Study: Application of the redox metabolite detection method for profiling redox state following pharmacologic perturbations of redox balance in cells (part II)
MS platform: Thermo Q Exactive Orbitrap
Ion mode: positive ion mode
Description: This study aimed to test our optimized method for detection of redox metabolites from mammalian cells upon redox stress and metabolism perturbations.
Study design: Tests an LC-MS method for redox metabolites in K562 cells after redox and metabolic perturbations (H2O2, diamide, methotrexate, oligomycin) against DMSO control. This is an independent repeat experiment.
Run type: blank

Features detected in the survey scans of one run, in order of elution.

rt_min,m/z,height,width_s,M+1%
9.29,201.160,2.5e4,11,-
9.32,375.937,3.9e4,28,-
9.32,198.185,3.7e4,11,-
9.32,280.983,3.3e4,15,-
9.36,351.937,4.4e4,11,-
9.36,221.017,4.0e4,13,-
9.36,232.169,3.3e4,11,-
9.36,182.190,2.7e4,13,-
9.36,289.273,2.5e4,9,-
9.36,209.190,2.5e4,11,-
9.39,482.405,4.3e4,15,-
9.39,274.057,3.9e4,31,-
9.39,229.235,3.9e4,9,-
9.39,277.180,3.9e4,28,-
9.39,353.265,3.2e4,17,-
9.39,178.131,3.2e4,24,-
9.39,263.146,3.0e4,35,-
9.43,221.138,4.5e4,81,-
9.43,204.087,3.6e4,24,-
9.43,257.967,2.9e4,20,-
9.43,156.102,2.7e4,11,-
9.43,279.180,2.6e4,20,-
9.43,286.212,2.3e4,9,-
9.47,188.942,3.8e4,9,-
9.47,115.095,3.1e4,26,-
9.47,526.431,2.6e4,9,-
9.47,179.143,2.3e4,9,-
9.50,326.146,3.6e4,13,-
9.50,290.269,3.1e4,28,-
9.50,138.091,2.7e4,13,-
9.54,272.258,3.4e4,35,-
9.54,197.017,3.1e4,15,-
9.54,159.149,2.9e4,9,-
9.54,213.148,2.8e4,9,-
9.54,127.112,2.6e4,9,-
9.58,139.075,4.3e4,129,-
9.58,109.101,3.7e4,22,-
9.58,255.232,3.7e4,13,-
9.58,200.165,3.5e4,20,-
9.58,273.960,3.5e4,20,-
9.58,116.107,3.5e4,17,-
9.58,112.087,3.3e4,15,-
9.58,416.373,3.0e4,57,-
9.58,137.096,2.8e4,13,-
9.58,252.003,2.7e4,13,-
9.58,89.107,2.6e4,11,-
9.61,365.207,4.3e4,42,-
9.61,232.169,4.1e4,15,-
9.61,289.248,3.9e4,20,-
9.61,148.097,3.8e4,35,-
9.61,186.149,3.8e4,26,-
9.61,226.904,2.8e4,13,-
9.61,317.191,2.7e4,11,-
9.65,336.326,3.4e4,22,-
9.65,157.170,3.0e4,22,-
9.65,342.300,2.5e4,11,-
9.69,471.105,4.3e4,44,-
9.69,353.120,4.2e4,39,-
9.69,256.175,4.0e4,28,-
9.69,440.267,3.9e4,31,-
9.69,158.081,3.9e4,20,-
9.69,156.077,3.7e4,9,-
9.69,115.123,3.7e4,26,-
9.69,174.124,3.2e4,11,-
9.72,130.933,4.4e4,50,-
9.72,203.007,4.4e4,24,-
9.72,206.089,4.3e4,33,-
9.72,298.922,3.9e4,9,-
9.72,169.086,3.9e4,15,-
9.72,179.064,3.8e4,22,-
9.72,168.069,3.8e4,44,-
9.72,350.326,3.7e4,28,-
9.72,374.857,3.7e4,41,-
9.72,159.149,3.7e4,9,-
9.72,171.101,3.6e4,39,-
9.72,272.972,3.6e4,22,-
9.72,270.148,3.5e4,26,-
9.72,415.042,3.5e4,28,-
9.72,300.904,3.4e4,9,-
9.72,360.362,3.3e4,15,-
9.72,306.300,3.2e4,9,-
9.72,193.122,3.2e4,13,-
9.72,221.017,3.1e4,11,-
9.72,388.254,3.0e4,9,-
9.72,126.091,2.9e4,9,-
9.72,358.879,2.6e4,9,-
9.72,240.181,2.5e4,11,-
9.72,340.882,2.4e4,13,-
9.76,290.034,3.7e4,11,-
9.76,612.181,3.5e4,70,-
9.76,302.868,3.4e4,9,-
9.76,100.039,3.2e4,17,-
9.76,118.069,3.0e4,24,-
9.76,123.055,3.0e4,26,-
9.79,304.175,4.4e4,11,-
9.79,371.315,3.4e4,13,-
9.79,663.452,3.1e4,13,-
9.83,221.074,4.2e4,94,-
9.83,212.143,4.0e4,11,-
9.83,278.268,3.9e4,13,-
